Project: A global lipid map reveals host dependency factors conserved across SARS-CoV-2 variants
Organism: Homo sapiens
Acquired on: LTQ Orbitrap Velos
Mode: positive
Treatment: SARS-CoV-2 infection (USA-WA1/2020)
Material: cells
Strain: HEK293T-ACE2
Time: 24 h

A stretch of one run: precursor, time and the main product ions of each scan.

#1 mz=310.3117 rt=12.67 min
309.153 = 1%
309.240 = 10%
310.071 = 1%
310.162 = 5%
310.201 = 2%
310.255 = 98%
310.311 = 100%
310.340 = 1%
310.364 = 1%
310.375 = 1%

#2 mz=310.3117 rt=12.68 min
166.795 = 6%
194.170 = 11%
198.201 = 9%
204.197 = 7%
211.258 = 8%
220.224 = 6%
226.285 = 17%
235.292 = 6%
239.229 = 6%
240.263 = 6%
250.150 = 9%
252.221 = 8%
264.171 = 7%
268.225 = 6%
275.292 = 11%
282.291 = 7%
292.188 = 100%
293.338 = 20%

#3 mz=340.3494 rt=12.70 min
256.265 = 19%
257.268 = 56%
258.271 = 15%
340.350 = 100%

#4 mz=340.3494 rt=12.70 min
256.332 = 28%
257.482 = 100%

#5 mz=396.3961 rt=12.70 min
109.121 = 12%
123.111 = 11%
197.181 = 9%
221.201 = 11%
235.140 = 13%
252.194 = 9%
266.244 = 10%
277.326 = 16%
312.201 = 16%
328.339 = 13%
330.296 = 34%
331.270 = 24%
336.363 = 22%
337.290 = 30%
342.079 = 10%
362.389 = 9%
378.293 = 100%
379.256 = 52%

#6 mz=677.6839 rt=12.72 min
338.367 = 63%
339.376 = 100%
340.323 = 48%
420.131 = 2%
467.295 = 3%
509.319 = 3%
617.546 = 4%
621.408 = 3%
622.234 = 2%
641.482 = 4%
659.516 = 16%
660.621 = 4%

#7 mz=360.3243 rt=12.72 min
359.263 = 4%
359.331 = 6%
359.373 = 18%
360.001 = 1%
360.237 = 1%
360.271 = 19%
360.326 = 100%
360.367 = 3%
360.410 = 1%

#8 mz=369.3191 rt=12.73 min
95.030 = 16%
109.144 = 17%
111.107 = 18%
125.078 = 16%
137.104 = 18%
151.191 = 9%
165.147 = 10%
179.121 = 10%
231.195 = 12%
237.132 = 8%
257.242 = 8%
259.119 = 8%
273.197 = 8%
287.154 = 19%
303.163 = 16%
313.048 = 14%
319.368 = 24%
351.310 = 100%

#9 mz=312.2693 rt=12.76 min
311.166 = 1%
311.257 = 8%
311.316 = 4%
311.345 = 1%
312.085 = 1%
312.144 = 1%
312.179 = 5%
312.217 = 1%
312.241 = 2%
312.270 = 100%
312.326 = 54%

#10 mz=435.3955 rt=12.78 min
152.126 = 2%
166.133 = 4%
180.163 = 5%
194.151 = 7%
208.247 = 7%
222.158 = 2%
264.239 = 82%
310.300 = 9%
345.126 = 7%
346.273 = 100%
353.301 = 15%
417.278 = 14%

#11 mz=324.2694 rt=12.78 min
323.257 = 13%
324.098 = 2%
324.178 = 5%
324.270 = 100%
324.325 = 32%

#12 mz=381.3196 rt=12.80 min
95.118 = 15%
123.145 = 15%
137.136 = 8%
183.197 = 13%
191.222 = 11%
193.212 = 10%
219.236 = 9%
221.121 = 12%
225.268 = 9%
237.253 = 14%
247.163 = 11%
249.189 = 11%
301.154 = 10%
313.124 = 12%
315.306 = 91%
335.388 = 10%
345.317 = 11%
363.300 = 100%

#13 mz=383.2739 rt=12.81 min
131.130 = 12%
133.041 = 27%
159.021 = 13%
171.194 = 11%
185.074 = 60%
197.154 = 18%
199.114 = 16%
211.179 = 13%
223.191 = 10%
235.217 = 11%
237.118 = 100%
249.167 = 24%
251.128 = 11%
263.128 = 43%
315.263 = 13%
317.216 = 91%
364.438 = 11%
365.336 = 58%

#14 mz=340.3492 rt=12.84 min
256.314 = 34%
257.292 = 100%
258.282 = 23%

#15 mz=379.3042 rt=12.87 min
109.124 = 9%
123.086 = 12%
137.084 = 7%
149.144 = 9%
151.064 = 7%
163.115 = 9%
165.168 = 7%
177.194 = 8%
191.195 = 9%
203.234 = 7%
205.062 = 11%
219.209 = 7%
247.270 = 7%
297.238 = 7%
313.179 = 10%
323.272 = 9%
329.289 = 50%
361.287 = 100%

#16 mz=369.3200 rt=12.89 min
97.064 = 17%
111.122 = 21%
115.116 = 7%
123.146 = 20%
125.139 = 13%
137.087 = 12%
151.095 = 9%
167.068 = 7%
179.198 = 9%
189.049 = 8%
241.195 = 8%
245.214 = 8%
259.215 = 11%
273.257 = 9%
287.220 = 12%
303.163 = 10%
317.386 = 9%
351.312 = 100%

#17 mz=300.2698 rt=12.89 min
113.959 = 12%
132.058 = 9%
144.983 = 12%
160.198 = 18%
172.987 = 12%
186.110 = 9%
212.156 = 15%
215.143 = 9%
240.226 = 18%
241.051 = 10%
242.077 = 9%
244.171 = 10%
254.194 = 14%
255.179 = 10%
268.188 = 10%
271.201 = 13%
282.100 = 100%
283.044 = 65%

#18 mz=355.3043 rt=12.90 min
81.108 = 8%
95.084 = 13%
122.949 = 14%
137.026 = 8%
151.130 = 9%
199.190 = 7%
257.245 = 9%
267.090 = 13%
285.123 = 10%
295.300 = 8%
299.296 = 7%
303.302 = 7%
305.239 = 13%
309.210 = 8%
311.324 = 10%
319.211 = 7%
337.164 = 100%
338.150 = 12%

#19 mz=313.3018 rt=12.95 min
312.270 = 18%
312.299 = 100%
312.364 = 1%
313.273 = 4%
313.302 = 17%

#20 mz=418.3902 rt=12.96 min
150.972 = 8%
159.122 = 7%
173.069 = 9%
201.138 = 7%
238.219 = 8%
251.134 = 10%
331.257 = 8%
333.315 = 7%
355.368 = 7%
361.229 = 7%
362.230 = 16%
367.427 = 13%
373.407 = 34%
376.253 = 9%
383.244 = 16%
399.331 = 23%
400.320 = 100%
401.259 = 51%

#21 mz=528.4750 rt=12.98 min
360.331 = 7%
361.433 = 6%
396.342 = 5%
407.303 = 5%
410.331 = 7%
429.438 = 7%
440.423 = 5%
441.373 = 5%
447.419 = 5%
465.183 = 8%
466.546 = 7%
468.087 = 8%
470.373 = 59%
483.458 = 5%
492.363 = 14%
493.388 = 6%
510.257 = 100%
511.314 = 24%

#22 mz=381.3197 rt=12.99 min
95.093 = 15%
123.069 = 18%
125.047 = 8%
133.141 = 13%
137.056 = 13%
179.180 = 9%
183.189 = 8%
189.187 = 10%
221.109 = 10%
237.156 = 11%
247.132 = 10%
249.100 = 11%
257.195 = 8%
315.189 = 76%
325.164 = 9%
331.333 = 36%
345.297 = 11%
363.268 = 100%

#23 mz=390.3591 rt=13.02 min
123.117 = 37%
167.796 = 41%
272.044 = 37%
311.281 = 100%
341.324 = 42%

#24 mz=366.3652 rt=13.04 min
100.104 = 90%
101.111 = 35%
183.181 = 10%
196.168 = 12%
197.158 = 14%
210.248 = 11%
211.177 = 17%
225.249 = 14%
239.233 = 13%
247.264 = 17%
248.273 = 32%
266.287 = 26%
267.336 = 17%
281.277 = 15%
283.288 = 100%
284.346 = 30%
295.268 = 15%
309.324 = 11%

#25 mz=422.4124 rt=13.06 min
244.148 = 4%
306.234 = 5%
308.214 = 4%
322.200 = 6%
330.293 = 6%
340.264 = 7%
362.365 = 10%
363.355 = 7%
364.301 = 6%
365.441 = 4%
366.319 = 8%
376.365 = 8%
380.333 = 6%
388.332 = 4%
390.310 = 12%
394.414 = 5%
404.337 = 100%
405.299 = 23%

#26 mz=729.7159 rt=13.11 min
364.355 = 54%
365.373 = 100%
366.370 = 49%
669.481 = 3%
671.492 = 5%
710.714 = 4%
711.651 = 11%
712.691 = 3%

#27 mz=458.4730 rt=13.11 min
360.425 = 1%
366.432 = 30%
440.304 = 4%
441.303 = 14%
458.468 = 100%

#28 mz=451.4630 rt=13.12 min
127.125 = 6%
185.103 = 78%
213.208 = 9%
241.244 = 83%
263.149 = 5%
297.219 = 4%
305.367 = 4%
308.342 = 6%
312.217 = 4%
375.394 = 4%
377.208 = 4%
385.289 = 5%
391.336 = 11%
395.309 = 4%
405.275 = 6%
415.420 = 12%
433.266 = 100%
434.358 = 19%

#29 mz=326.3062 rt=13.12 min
98.097 = 30%
116.108 = 100%

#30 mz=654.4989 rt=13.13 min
184.074 = 100%
185.078 = 29%
186.079 = 14%
654.505 = 2%

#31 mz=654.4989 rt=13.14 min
184.037 = 100%
185.026 = 33%
186.037 = 16%
636.667 = 4%

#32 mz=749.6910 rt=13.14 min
184.087 = 2%
381.306 = 2%
386.343 = 100%
396.292 = 6%
469.509 = 2%
525.181 = 3%
629.799 = 3%
631.363 = 12%
644.437 = 3%
661.562 = 2%
689.364 = 3%
691.373 = 14%
713.646 = 4%
717.444 = 3%
730.614 = 6%
731.590 = 27%
732.675 = 8%

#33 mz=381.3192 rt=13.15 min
109.130 = 15%
123.155 = 19%
133.157 = 10%
137.111 = 14%
151.121 = 10%
155.119 = 10%
179.220 = 11%
183.182 = 9%
221.201 = 9%
235.143 = 12%
237.213 = 11%
249.124 = 9%
285.209 = 12%
299.273 = 12%
313.281 = 16%
315.202 = 88%
331.334 = 39%
363.320 = 100%

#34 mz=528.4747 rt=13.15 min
346.073 = 34%
360.307 = 5%
361.262 = 20%
362.412 = 10%
386.388 = 10%
396.281 = 13%
397.254 = 8%
408.312 = 6%
409.369 = 7%
429.398 = 8%
468.456 = 8%
470.460 = 30%
492.316 = 6%
493.267 = 6%
496.373 = 8%
500.166 = 6%
510.415 = 100%
511.387 = 22%

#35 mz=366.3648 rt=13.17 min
100.126 = 92%
101.101 = 35%
182.048 = 12%
196.126 = 10%
197.165 = 10%
210.190 = 11%
211.214 = 14%
239.174 = 11%
248.222 = 42%
253.235 = 12%
266.259 = 31%
267.266 = 15%
281.251 = 11%
282.291 = 39%
283.265 = 100%
284.330 = 20%
295.253 = 17%
309.260 = 11%

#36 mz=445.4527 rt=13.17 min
278.187 = 7%
299.250 = 6%
307.215 = 5%
321.266 = 7%
329.322 = 7%
333.293 = 6%
371.299 = 7%
379.314 = 8%
385.339 = 6%
387.406 = 7%
389.342 = 6%
395.256 = 10%
399.286 = 5%
403.382 = 5%
413.171 = 5%
427.325 = 100%
428.320 = 10%
429.090 = 5%

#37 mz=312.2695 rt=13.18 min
311.162 = 1%
311.261 = 7%
311.292 = 7%
312.088 = 1%
312.179 = 4%
312.270 = 100%
312.326 = 45%
312.355 = 1%

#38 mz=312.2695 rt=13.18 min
121.163 = 8%
150.988 = 14%
152.184 = 16%
199.245 = 11%
200.181 = 9%
213.237 = 9%
227.259 = 9%
228.230 = 19%
241.177 = 16%
252.278 = 17%
254.281 = 15%
255.268 = 14%
269.324 = 29%
270.172 = 15%
276.252 = 26%
280.258 = 11%
282.122 = 12%
294.153 = 100%

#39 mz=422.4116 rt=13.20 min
100.112 = 34%
109.102 = 34%
123.117 = 69%
137.132 = 35%
172.806 = 37%
174.942 = 36%
184.074 = 100%
282.162 = 39%
364.339 = 56%
374.333 = 36%

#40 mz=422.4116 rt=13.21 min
218.256 = 12%
228.021 = 10%
243.286 = 10%
277.281 = 12%
297.270 = 10%
308.293 = 9%
330.235 = 11%
340.274 = 13%
344.263 = 10%
356.323 = 10%
363.266 = 25%
364.414 = 16%
376.392 = 16%
386.173 = 15%
387.391 = 12%
404.275 = 100%
405.359 = 52%
406.145 = 16%

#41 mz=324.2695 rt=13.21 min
323.257 = 10%
324.095 = 2%
324.179 = 5%
324.215 = 1%
324.237 = 2%
324.270 = 100%
324.324 = 24%

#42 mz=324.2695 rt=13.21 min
142.168 = 9%
181.201 = 8%
198.169 = 10%
200.186 = 13%
213.232 = 7%
225.192 = 10%
236.242 = 12%
250.128 = 7%
253.266 = 13%
264.264 = 26%
265.222 = 8%
268.241 = 13%
278.340 = 15%
282.193 = 17%
288.205 = 27%
296.303 = 10%
306.242 = 100%
307.309 = 37%

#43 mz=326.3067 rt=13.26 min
116.107 = 2%
326.308 = 100%

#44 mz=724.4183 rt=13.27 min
315.167 = 3%
343.181 = 29%
419.219 = 100%
447.220 = 5%
495.286 = 16%
497.300 = 6%
523.313 = 28%
525.272 = 9%
601.321 = 41%
629.299 = 3%
706.561 = 5%
707.384 = 3%

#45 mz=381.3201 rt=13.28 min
95.054 = 17%
109.141 = 20%
123.064 = 19%
137.126 = 15%
151.178 = 14%
189.137 = 10%
203.173 = 10%
221.254 = 9%
235.186 = 14%
237.170 = 9%
311.327 = 11%
315.211 = 45%
321.223 = 9%
325.248 = 9%
331.330 = 43%
345.342 = 13%
353.278 = 10%
363.252 = 100%

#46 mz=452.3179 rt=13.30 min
224.285 = 4%
252.235 = 5%
269.241 = 100%
270.209 = 2%
392.426 = 4%
410.455 = 2%
417.410 = 2%
433.408 = 4%
434.352 = 20%
435.326 = 7%

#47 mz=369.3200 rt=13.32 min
97.068 = 16%
109.148 = 15%
111.139 = 20%
123.144 = 9%
125.150 = 16%
137.130 = 11%
139.043 = 9%
151.148 = 9%
189.086 = 7%
259.198 = 7%
270.192 = 11%
285.218 = 7%
309.331 = 9%
313.183 = 7%
317.302 = 8%
319.368 = 20%
350.672 = 13%
351.314 = 100%

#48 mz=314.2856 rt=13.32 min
268.266 = 1%
314.286 = 100%

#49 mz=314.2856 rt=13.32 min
159.043 = 22%
173.184 = 26%
187.130 = 11%
196.176 = 12%
202.149 = 18%
231.095 = 13%
238.780 = 12%
243.286 = 11%
254.248 = 31%
255.271 = 12%
256.220 = 19%
268.279 = 62%
269.203 = 14%
272.252 = 13%
279.254 = 20%
282.204 = 12%
296.247 = 100%
297.163 = 30%

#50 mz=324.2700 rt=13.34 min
123.138 = 10%
184.078 = 7%
200.161 = 7%
212.169 = 13%
214.180 = 11%
228.218 = 11%
240.246 = 13%
242.114 = 11%
244.202 = 7%
253.214 = 10%
254.267 = 9%
263.269 = 7%
264.222 = 24%
267.181 = 13%
268.269 = 8%
289.255 = 10%
306.117 = 100%
307.309 = 29%

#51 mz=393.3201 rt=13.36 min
95.127 = 10%
109.103 = 16%
123.076 = 16%
135.104 = 7%
137.077 = 12%
149.151 = 9%
151.067 = 11%
163.108 = 9%
165.111 = 8%
177.131 = 9%
191.124 = 12%
233.273 = 9%
327.192 = 19%
333.219 = 7%
335.190 = 8%
343.332 = 41%
357.342 = 9%
375.242 = 100%

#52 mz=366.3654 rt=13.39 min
100.131 = 84%
101.112 = 37%
197.155 = 13%
211.113 = 16%
225.268 = 15%
239.204 = 12%
247.213 = 12%
248.235 = 33%
253.251 = 10%
266.233 = 25%
267.336 = 18%
281.311 = 16%
282.323 = 43%
283.298 = 100%
284.270 = 41%
295.273 = 11%
309.302 = 13%
366.371 = 20%

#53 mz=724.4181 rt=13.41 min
315.136 = 3%
343.158 = 28%
419.205 = 100%
447.212 = 5%
495.253 = 15%
497.251 = 5%
523.284 = 24%
525.307 = 6%
601.286 = 32%
629.250 = 2%
706.586 = 5%
707.368 = 3%

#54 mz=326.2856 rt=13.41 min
325.274 = 20%
325.332 = 1%
326.113 = 1%
326.193 = 7%
326.229 = 1%
326.256 = 2%
326.286 = 100%
326.344 = 19%
326.381 = 4%

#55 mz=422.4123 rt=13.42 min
205.250 = 4%
209.069 = 4%
226.133 = 4%
261.196 = 4%
282.278 = 7%
306.189 = 4%
318.209 = 7%
324.318 = 3%
352.340 = 4%
362.293 = 13%
363.436 = 6%
366.320 = 4%
376.398 = 6%
380.399 = 6%
390.364 = 3%
394.380 = 8%
404.307 = 100%
405.460 = 19%

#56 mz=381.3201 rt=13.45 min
109.066 = 13%
123.085 = 16%
137.158 = 9%
151.169 = 8%
163.202 = 9%
177.208 = 10%
179.201 = 8%
183.111 = 8%
193.088 = 8%
197.226 = 7%
221.091 = 9%
235.190 = 9%
237.198 = 7%
299.283 = 8%
315.179 = 43%
329.396 = 7%
345.275 = 13%
363.293 = 100%

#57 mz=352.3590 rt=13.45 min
270.281 = 21%
352.359 = 100%

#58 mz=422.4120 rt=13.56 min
95.086 = 65%
97.102 = 34%
105.070 = 30%
106.065 = 36%
109.101 = 100%
109.884 = 30%
113.059 = 30%
123.116 = 66%
125.132 = 48%
137.132 = 57%
147.973 = 32%
180.139 = 30%
204.982 = 30%
223.148 = 52%
324.235 = 32%
376.359 = 35%
386.348 = 51%
404.329 = 82%

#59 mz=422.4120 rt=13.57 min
109.081 = 5%
151.130 = 4%
194.212 = 5%
206.182 = 6%
240.171 = 5%
284.143 = 6%
330.230 = 5%
340.342 = 6%
360.302 = 4%
362.242 = 12%
376.360 = 6%
378.433 = 5%
380.385 = 11%
386.301 = 12%
387.343 = 5%
394.416 = 12%
404.316 = 100%
405.444 = 17%

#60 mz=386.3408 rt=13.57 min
132.892 = 13%
190.221 = 15%
195.110 = 12%
244.106 = 9%
260.242 = 12%
266.094 = 19%
276.157 = 12%
287.231 = 15%
320.149 = 10%
323.135 = 9%
326.271 = 23%
329.164 = 14%
330.310 = 21%
350.379 = 14%
358.220 = 14%
368.246 = 100%
369.387 = 31%
377.265 = 13%

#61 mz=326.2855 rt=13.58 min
325.276 = 17%
325.331 = 47%
326.112 = 1%
326.194 = 6%
326.229 = 1%
326.256 = 2%
326.286 = 100%
326.335 = 5%
326.374 = 4%

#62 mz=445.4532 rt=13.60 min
173.125 = 2%
278.194 = 3%
299.365 = 3%
311.258 = 2%
313.293 = 2%
325.292 = 2%
333.232 = 2%
347.313 = 1%
361.367 = 3%
375.268 = 2%
379.255 = 2%
389.310 = 3%
395.301 = 2%
409.321 = 4%
427.332 = 32%
428.424 = 2%
429.239 = 2%
445.455 = 100%

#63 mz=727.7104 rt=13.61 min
184.061 = 4%
364.333 = 100%
561.427 = 2%
639.624 = 2%
667.585 = 6%
669.343 = 3%
681.706 = 2%
683.730 = 2%
691.653 = 5%
708.674 = 6%
709.609 = 26%
710.516 = 10%

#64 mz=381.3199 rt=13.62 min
95.106 = 14%
97.134 = 8%
109.069 = 16%
123.075 = 16%
125.067 = 9%
137.117 = 9%
151.102 = 11%
179.167 = 9%
183.135 = 10%
193.161 = 8%
197.053 = 8%
235.183 = 11%
249.108 = 11%
263.201 = 8%
315.196 = 60%
331.355 = 44%
345.380 = 11%
363.274 = 100%

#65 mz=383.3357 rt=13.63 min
83.097 = 9%
95.119 = 11%
97.091 = 12%
109.050 = 11%
125.084 = 10%
133.057 = 16%
137.018 = 12%
185.147 = 27%
237.183 = 41%
245.186 = 11%
251.205 = 11%
263.152 = 18%
273.282 = 9%
301.357 = 30%
313.245 = 12%
315.202 = 10%
317.196 = 89%
365.330 = 100%

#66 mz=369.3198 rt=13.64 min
95.070 = 14%
97.132 = 20%
109.100 = 12%
111.146 = 22%
123.133 = 16%
125.165 = 13%
137.076 = 9%
165.104 = 7%
179.095 = 7%
231.109 = 7%
245.292 = 8%
285.093 = 9%
303.266 = 7%
309.231 = 10%
313.268 = 10%
317.364 = 9%
327.281 = 9%
351.282 = 100%

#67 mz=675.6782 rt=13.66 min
312.352 = 35%
364.365 = 42%
508.364 = 9%
509.265 = 5%
571.612 = 6%
575.701 = 5%
576.537 = 6%
587.507 = 9%
601.561 = 7%
613.617 = 10%
615.556 = 18%
616.467 = 7%
617.450 = 5%
629.487 = 12%
639.544 = 14%
656.643 = 10%
657.533 = 100%
658.569 = 15%

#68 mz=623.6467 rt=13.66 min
184.131 = 6%
185.075 = 5%
323.147 = 5%
337.301 = 17%
417.290 = 6%
455.414 = 5%
456.429 = 5%
491.425 = 6%
517.305 = 4%
549.446 = 4%
557.590 = 6%
563.448 = 12%
565.273 = 4%
567.357 = 26%
577.515 = 7%
587.470 = 7%
605.418 = 100%
606.442 = 12%

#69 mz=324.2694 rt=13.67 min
323.256 = 8%
324.095 = 2%
324.180 = 5%
324.215 = 1%
324.239 = 2%
324.270 = 100%
324.324 = 18%

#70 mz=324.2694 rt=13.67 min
109.104 = 7%
134.002 = 6%
180.076 = 11%
192.218 = 7%
200.242 = 23%
225.793 = 16%
234.285 = 11%
240.153 = 7%
242.281 = 8%
261.153 = 9%
262.272 = 8%
264.248 = 16%
266.198 = 16%
279.201 = 12%
281.034 = 7%
288.276 = 11%
306.250 = 100%
307.235 = 22%

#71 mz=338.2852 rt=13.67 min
256.265 = 7%
303.306 = 1%
321.317 = 1%
338.286 = 100%

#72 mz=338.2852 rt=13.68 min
123.142 = 5%
193.039 = 5%
207.153 = 8%
212.117 = 8%
213.121 = 4%
219.087 = 4%
226.278 = 7%
231.252 = 8%
232.133 = 23%
240.235 = 4%
254.140 = 9%
256.218 = 100%
268.234 = 6%
278.105 = 8%
282.248 = 6%
303.267 = 38%
320.234 = 48%
321.277 = 99%

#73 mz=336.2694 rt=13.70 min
100.112 = 1%
336.270 = 100%

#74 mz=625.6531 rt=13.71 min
105.071 = 50%
107.086 = 37%
109.102 = 70%
117.071 = 77%
123.042 = 79%
133.922 = 38%
149.134 = 36%
171.118 = 39%
191.215 = 38%
255.124 = 39%
425.894 = 57%
461.269 = 39%
506.948 = 36%
514.920 = 38%
529.296 = 40%
573.408 = 39%
593.916 = 46%
607.490 = 100%
